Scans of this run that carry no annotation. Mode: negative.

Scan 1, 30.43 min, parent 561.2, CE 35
372.4   8 | 426.7   10 | 471.6   48 | 472.8   8 | 473.5   11 | 476.9   7 |
494.0   18 | 498.8   19 | 501.3   16 | 505.8   12 | 515.3   42 | 516.0   10 |
519.8   13 | 525.0   30 | 529.2   26 | 530.5   7 | 538.0   10 | 542.7   52 |
543.4   100 | 546.0   32 | 551.7   54

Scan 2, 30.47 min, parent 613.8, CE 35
467.0   17 | 517.8   6 | 539.0   8 | 541.1   7 | 543.9   35 | 561.5   31 |
567.7   18 | 569.5   25 | 576.8   7 | 587.5   7 | 590.4   8 | 596.2   14 |
604.8   100 | 605.8   23

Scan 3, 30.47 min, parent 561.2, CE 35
311.9   7 | 346.7   11 | 426.7   11 | 473.0   8 | 486.9   12 | 505.6   23 |
515.3   59 | 516.6   16 | 517.5   12 | 529.3   11 | 532.1   7 | 534.7   10 |
542.7   50 | 544.0   86 | 546.8   100 | 551.4   22 | 555.1   9

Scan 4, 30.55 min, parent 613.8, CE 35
181.0   11 | 325.3   5 | 498.2   10 | 532.9   49 | 539.3   22 | 560.4   11 |
567.9   43 | 569.6   24 | 573.4   100 | 581.4   27 | 585.8   17 | 592.2   20 |
595.1   43 | 596.0   73 | 597.0   33

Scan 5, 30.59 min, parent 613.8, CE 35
542.0   24 | 550.0   25 | 566.9   65 | 568.2   51 | 570.0   29 | 573.0   18 |
575.1   100 | 577.0   11 | 582.0   19 | 595.0   62 | 595.8   14 | 604.3   66

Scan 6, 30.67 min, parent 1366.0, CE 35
866.9   100 | 1106.1   37 | 1206.3   72

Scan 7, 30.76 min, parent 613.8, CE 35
199.0   38 | 269.1   14 | 527.0   55 | 569.4   63 | 580.7   33 | 585.2   53 |
586.0   99 | 590.5   100 | 596.8   14

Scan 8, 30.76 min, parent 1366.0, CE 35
1206.0   100

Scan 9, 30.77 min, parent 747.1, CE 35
657.8   5 | 683.0   6 | 700.5   32 | 728.8   100

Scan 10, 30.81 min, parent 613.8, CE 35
476.1   29 | 501.6   7 | 567.8   19 | 569.8   14 | 574.2   100 | 577.8   10 |
595.1   86 | 595.9   20 | 604.6   72

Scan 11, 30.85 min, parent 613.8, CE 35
342.7   8 | 482.7   15 | 542.0   6 | 543.7   5 | 545.1   9 | 550.0   6 |
566.7   7 | 567.8   100 | 590.7   46 | 595.7   9 | 598.7   8 | 604.2   14 |
613.4   7

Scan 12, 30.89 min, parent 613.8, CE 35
498.9   86 | 542.8   48 | 543.9   26 | 545.9   52 | 567.1   50 | 568.1   86 |
570.0   65 | 582.1   54 | 595.8   100 | 596.6   74

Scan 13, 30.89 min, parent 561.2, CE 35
400.9   40 | 467.2   49 | 471.0   39 | 476.7   75 | 487.0   25 | 492.9   57 |
496.1   23 | 500.0   22 | 514.0   14 | 515.0   100 | 515.9   91 | 517.7   64 |
518.9   13 | 526.0   66 | 530.7   88 | 542.8   15 | 544.0   26

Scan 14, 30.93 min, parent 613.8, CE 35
453.8   9 | 466.7   7 | 476.2   6 | 529.2   5 | 530.0   11 | 544.1   16 |
556.8   4 | 567.1   16 | 567.9   16 | 570.9   16 | 590.6   7 | 596.0   100 |
596.9   10 | 604.9   31 | 606.4   7 | 613.9   14

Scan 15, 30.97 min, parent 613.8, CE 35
373.0   15 | 432.4   12 | 466.3   30 | 493.6   28 | 545.7   27 | 566.5   49 |
567.9   78 | 570.4   16 | 595.8   37 | 604.2   12 | 605.0   20 | 605.7   100 |
613.5   20

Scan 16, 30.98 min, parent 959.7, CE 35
825.9   21 | 862.7   30 | 941.3   65 | 946.9   100

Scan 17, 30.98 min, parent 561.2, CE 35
471.0   6 | 471.8   7 | 475.6   7 | 487.3   9 | 493.2   13 | 497.0   4 |
500.9   21 | 514.7   62 | 515.6   100 | 516.7   4 | 517.6   13 | 525.0   20 |
531.9   5 | 537.4   29 | 542.7   36 | 544.6   6 | 551.8   79 | 552.5   7 |
558.6   9 | 561.5   23

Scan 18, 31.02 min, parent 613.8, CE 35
296.0   100 | 453.9   18 | 480.4   68 | 522.3   31 | 524.1   90 | 526.9   48 |
537.3   9 | 539.7   84 | 567.2   92 | 568.0   36 | 568.9   25 | 572.8   25 |
579.4   35 | 584.3   85 | 587.0   21 | 590.3   67 | 595.9   13 | 596.8   60

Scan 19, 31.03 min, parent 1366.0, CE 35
746.2   100 | 1347.6   81

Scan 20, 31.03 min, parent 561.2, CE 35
415.0   46 | 454.0   38 | 471.3   35 | 471.9   10 | 490.1   33 | 511.8   58 |
515.0   17 | 517.7   12 | 530.4   84 | 537.3   95 | 542.8   100 | 543.6   34 |
552.1   18

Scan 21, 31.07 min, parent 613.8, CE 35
454.3   22 | 468.0   32 | 491.4   9 | 552.7   20 | 554.9   13 | 566.8   44 |
568.1   34 | 568.8   18 | 569.6   100 | 570.8   11 | 596.1   46

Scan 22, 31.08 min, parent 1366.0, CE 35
1056.7   100

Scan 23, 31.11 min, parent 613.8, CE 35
392.4   9 | 523.7   5 | 527.0   9 | 534.7   40 | 545.1   13 | 549.0   6 |
551.1   10 | 551.9   55 | 557.9   14 | 567.1   29 | 567.8   71 | 573.4   11 |
576.8   43 | 577.6   19 | 581.6   39 | 582.5   9 | 592.5   6 | 595.7   100 |
603.7   12 | 604.5   58 | 613.6   17

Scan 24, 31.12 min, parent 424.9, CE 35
169.2   14 | 253.0   17 | 280.8   15 | 307.1   23 | 334.9   10 | 343.1   32 |
356.7   32 | 378.9   100 | 379.8   34 | 380.8   22 | 381.8   14 | 382.9   33 |
406.8   45 | 410.4   36 | 411.0   16 | 415.4   45 | 425.1   8

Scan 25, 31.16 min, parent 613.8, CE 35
434.1   6 | 440.9   35 | 466.8   28 | 494.3   13 | 528.0   14 | 538.9   24 |
551.2   14 | 568.0   38 | 583.9   21 | 590.8   100 | 595.9   17

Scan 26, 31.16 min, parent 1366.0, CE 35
1206.2   100

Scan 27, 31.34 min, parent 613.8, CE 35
287.1   8 | 468.2   11 | 504.0   6 | 539.5   11 | 553.0   11 | 561.8   17 |
567.5   45 | 575.8   36 | 580.4   20 | 595.9   100 | 605.0   47 | 614.0   10

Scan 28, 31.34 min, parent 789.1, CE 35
483.1   53 | 670.3   99 | 702.7   52 | 724.7   42 | 743.1   30 | 768.9   39 |
770.5   43 | 773.5   100

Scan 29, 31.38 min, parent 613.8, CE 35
456.1   27 | 513.2   43 | 520.1   54 | 523.6   11 | 546.3   12 | 550.0   18 |
554.7   14 | 567.7   44 | 572.3   100 | 578.3   42 | 593.1   16 | 593.9   88 |
595.7   91 | 604.5   74

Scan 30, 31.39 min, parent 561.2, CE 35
186.2   31 | 391.1   14 | 415.1   19 | 472.3   10 | 487.1   10 | 492.7   84 |
497.9   67 | 499.0   14 | 499.9   21 | 515.0   72 | 516.9   100 | 518.2   46 |
519.0   26 | 520.0   7 | 537.4   13 | 538.3   61 | 541.7   25 | 543.0   10 |
551.5   67

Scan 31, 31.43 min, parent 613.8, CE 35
344.4   21 | 431.9   24 | 520.8   12 | 567.9   30 | 568.8   12 | 594.3   54 |
595.8   100 | 605.1   13

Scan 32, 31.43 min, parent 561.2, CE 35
482.6   8 | 492.7   7 | 498.7   13 | 502.0   8 | 515.0   100 | 538.2   53 |
542.9   44 | 543.8   20 | 552.0   25 | 553.0   13

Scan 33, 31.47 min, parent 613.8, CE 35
471.8   69 | 527.8   13 | 545.8   50 | 548.7   31 | 552.4   18 | 561.0   14 |
565.9   6 | 567.6   48 | 581.2   100 | 590.0   26 | 591.8   28

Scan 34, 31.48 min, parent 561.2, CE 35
410.2   14 | 461.0   16 | 466.9   25 | 475.9   53 | 486.7   11 | 488.0   72 |
493.8   20 | 510.0   42 | 514.9   100 | 518.9   74 | 537.5   11 | 540.0   23 |
542.7   66 | 543.6   19 | 545.7   40 | 551.4   41

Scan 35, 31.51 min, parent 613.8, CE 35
364.2   20 | 518.9   10 | 521.7   21 | 545.3   10 | 548.9   11 | 555.9   15 |
567.2   96 | 568.1   41 | 568.9   94 | 569.9   26 | 577.8   51 | 581.5   13 |
589.9   30 | 591.4   29 | 592.8   8 | 595.5   100 | 596.1   21 | 613.8   43

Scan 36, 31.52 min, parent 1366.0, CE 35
1303.8   100 | 1365.9   78

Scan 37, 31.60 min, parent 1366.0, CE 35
1206.3   100

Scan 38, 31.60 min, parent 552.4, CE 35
408.8   69 | 457.0   18 | 461.9   21 | 481.8   11 | 482.9   71 | 489.2   37 |
505.7   30 | 506.8   47 | 508.8   70 | 515.4   19 | 516.6   27 | 523.2   100 |
529.4   47 | 534.5   93 | 543.5   21

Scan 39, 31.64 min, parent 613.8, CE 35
326.2   75 | 518.7   15 | 521.2   24 | 543.2   14 | 545.2   46 | 560.2   9 |
565.5   54 | 566.8   45 | 567.9   55 | 569.9   26 | 586.9   16 | 594.9   46 |
595.8   34 | 596.8   11 | 604.7   100

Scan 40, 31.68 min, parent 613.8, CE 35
503.4   41 | 545.3   8 | 550.8   7 | 568.0   70 | 569.0   24 | 570.3   42 |
573.0   6 | 581.6   52 | 585.5   10 | 590.9   100 | 594.8   47 | 596.3   51 |
599.9   10 | 604.2   23

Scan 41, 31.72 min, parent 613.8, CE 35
390.3   8 | 528.0   7 | 569.9   31 | 570.8   10 | 582.7   100 | 595.8   36

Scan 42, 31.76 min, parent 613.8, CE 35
560.0   59 | 567.7   32 | 592.9   60 | 594.6   29 | 596.0   100 | 599.1   86 |
604.3   23 | 605.5   20 | 614.0   22

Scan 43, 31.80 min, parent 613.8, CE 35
511.7   64 | 514.1   9 | 522.1   13 | 567.6   100 | 570.2   11 | 575.8   61 |
584.8   51 | 595.5   72 | 596.2   16

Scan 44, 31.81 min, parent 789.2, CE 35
652.6   33 | 713.9   86 | 725.4   56 | 742.7   82 | 744.5   49 | 745.7   70 |
758.6   100 | 771.0   24 | 781.3   91

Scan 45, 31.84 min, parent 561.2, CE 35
283.2   13 | 289.1   25 | 452.7   84 | 472.0   31 | 486.0   13 | 499.8   20 |
514.8   67 | 515.8   37 | 526.5   22 | 537.5   10 | 542.8   94 | 543.4   9 |
552.3   100 | 561.6   32

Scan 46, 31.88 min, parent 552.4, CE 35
333.8   55 | 353.3   42 | 377.8   10 | 394.6   31 | 399.5   18 | 407.1   14 |
473.0   9 | 477.7   48 | 489.9   100 | 496.7   10 | 506.0   87 | 506.9   41 |
508.2   19 | 509.1   20 | 522.9   13 | 529.7   7 | 533.8   60 | 534.9   62 |
535.6   17 | 537.7   18 | 539.5   9 | 543.1   45

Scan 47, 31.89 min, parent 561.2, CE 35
283.4   7 | 376.3   7 | 471.7   10 | 499.3   6 | 515.0   21 | 515.9   10 |
516.7   10 | 524.9   11 | 531.8   37 | 537.5   41 | 538.4   19 | 542.7   100 |
543.8   65 | 551.9   13

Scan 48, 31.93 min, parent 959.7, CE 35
906.1   100

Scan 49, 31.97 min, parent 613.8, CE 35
379.3   15 | 501.1   32 | 520.9   12 | 525.6   19 | 553.3   48 | 563.2   28 |
567.9   61 | 570.8   14 | 572.3   19 | 578.1   22 | 583.6   51 | 584.6   10 |
585.8   17 | 587.0   64 | 590.5   100 | 593.6   38 | 595.1   30 | 610.9   15

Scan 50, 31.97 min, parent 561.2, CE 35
469.0   41 | 515.1   66 | 517.0   51 | 518.1   25 | 538.4   79 | 542.4   23 |
543.7   100 | 547.0   30

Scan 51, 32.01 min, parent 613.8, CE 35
439.0   5 | 523.7   6 | 528.9   12 | 563.9   9 | 567.9   20 | 568.9   59 |
570.0   5 | 575.6   6 | 582.9   30 | 584.2   32 | 595.4   100 | 596.1   19

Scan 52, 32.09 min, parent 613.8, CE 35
250.2   9 | 381.0   23 | 467.1   16 | 492.1   9 | 516.0   100 | 518.0   23 |
523.6   16 | 525.7   10 | 546.2   8 | 550.0   5 | 566.8   18 | 568.0   12 |
577.3   7 | 581.9   19 | 591.4   17 | 593.3   6 | 594.9   18 | 595.9   23 |
596.6   4 | 604.3   7 | 605.0   13

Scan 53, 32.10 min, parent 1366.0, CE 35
1206.0   100

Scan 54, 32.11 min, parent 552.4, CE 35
193.0   8 | 363.1   12 | 402.1   10 | 405.6   18 | 477.6   36 | 505.7   56 |
506.9   47 | 512.5   21 | 525.9   26 | 529.7   49 | 533.7   100 | 534.7   47 |
537.0   33 | 543.3   29

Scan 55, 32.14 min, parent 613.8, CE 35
382.9   9 | 478.4   11 | 521.3   37 | 523.8   10 | 555.8   27 | 565.9   19 |
567.9   59 | 569.3   14 | 573.9   21 | 580.0   47 | 581.9   34 | 590.7   16 |
595.7   100 | 606.9   23

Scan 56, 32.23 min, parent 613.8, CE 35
357.9   10 | 403.0   8 | 495.9   15 | 515.8   29 | 527.0   9 | 539.8   31 |
545.9   21 | 567.9   47 | 569.3   69 | 578.0   27 | 590.3   65 | 595.1   100 |
596.1   88 | 614.0   36

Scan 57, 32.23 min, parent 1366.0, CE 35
965.7   100 | 1206.4   46 | 1346.3   22

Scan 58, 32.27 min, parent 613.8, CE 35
507.7   20 | 523.8   7 | 544.8   100 | 549.3   40 | 551.5   14 | 559.3   34 |
567.9   8 | 586.6   52 | 590.4   11 | 596.1   11 | 598.6   15

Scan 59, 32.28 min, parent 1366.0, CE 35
1206.0   100

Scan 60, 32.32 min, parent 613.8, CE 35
446.1   17 | 478.9   15 | 496.6   14 | 540.0   10 | 550.0   9 | 562.6   13 |
567.0   48 | 567.7   100 | 568.9   10 | 569.8   62 | 571.0   28 | 582.5   17 |
583.7   73 | 590.6   8 | 595.8   65 | 596.7   44 | 605.4   13

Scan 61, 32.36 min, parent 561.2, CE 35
414.1   27 | 444.6   14 | 457.3   19 | 473.1   11 | 485.2   8 | 486.6   27 |
488.1   8 | 499.8   30 | 505.1   35 | 515.0   100 | 516.8   19 | 517.8   41 |
525.8   28 | 538.1   25 | 542.5   58 | 544.0   8

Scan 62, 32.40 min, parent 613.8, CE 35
367.9   7 | 439.9   29 | 524.6   5 | 538.4   20 | 566.6   11 | 567.5   18 |
569.5   6 | 570.8   17 | 572.8   34 | 582.1   42 | 585.6   17 | 590.4   100 |
591.0   8 | 595.5   39 | 596.4   48 | 599.0   11 | 604.5   9 | 613.9   18

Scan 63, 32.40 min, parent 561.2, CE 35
440.8   29 | 446.8   8 | 447.6   20 | 461.1   7 | 474.0   5 | 489.1   60 |
492.9   22 | 499.1   10 | 515.1   28 | 515.7   22 | 524.8   10 | 526.3   48 |
538.2   48 | 543.1   100 | 544.0   22 | 552.9   28

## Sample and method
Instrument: LTQ-FT (Thermo Fisher Scientific)
Sample: blank injection
Dataset: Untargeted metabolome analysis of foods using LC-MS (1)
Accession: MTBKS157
